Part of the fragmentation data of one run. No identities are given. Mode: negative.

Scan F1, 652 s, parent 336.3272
336.3284 999

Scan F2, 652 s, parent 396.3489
336.3258 999

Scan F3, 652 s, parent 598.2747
116.9238 89
162.1032 83
269.2505 82
533.3537 999
534.3535 641
535.3522 275
536.3540 119
537.3486 70

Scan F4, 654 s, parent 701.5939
227.2016 15
312.2908 62
313.2901 25
641.5073 12
641.5270 17
641.5733 999
642.5751 530
643.4821 14
643.5778 154
644.5784 21

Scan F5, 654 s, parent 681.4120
126.9055 655
312.2951 126
533.3484 145
681.4112 999

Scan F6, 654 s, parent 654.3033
112.9847 64
115.0182 119
116.9280 88
145.0281 72
171.0076 106
189.0196 331
312.2916 999
313.2939 160
484.3062 249
485.3073 114

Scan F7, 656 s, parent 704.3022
312.2898 122
314.2981 46
462.3592 24
641.5715 163
642.5758 999
643.5742 440
644.5756 125
645.5725 48

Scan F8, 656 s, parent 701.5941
312.2906 50
313.2923 13
456.2698 17
641.5735 999
642.5134 16
642.5771 420
642.6451 12
643.5752 124

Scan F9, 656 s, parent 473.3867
219.0873 111
387.2769 108
457.3524 116
473.3848 999

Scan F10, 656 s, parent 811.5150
116.9285 960
126.9061 800
255.2357 215
811.5134 999

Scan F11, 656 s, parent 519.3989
215.0772 77
473.3849 999
474.3863 425
475.3815 104
475.4074 63

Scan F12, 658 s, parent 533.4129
126.9061 13
219.0874 23
457.3573 18
473.3855 999
474.3873 410
475.3856 66

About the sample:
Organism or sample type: Asparagopsis taxiformis
Acquired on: Bruker timsTOF
This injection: material: gametophyte thalli; time: Winter; sampling year: 2022; month: 12; site: Shikmona; chromatography: Reversed phase; Phenomenex Kinetex C18 (50 x 2.1mm,1.7um)
Title: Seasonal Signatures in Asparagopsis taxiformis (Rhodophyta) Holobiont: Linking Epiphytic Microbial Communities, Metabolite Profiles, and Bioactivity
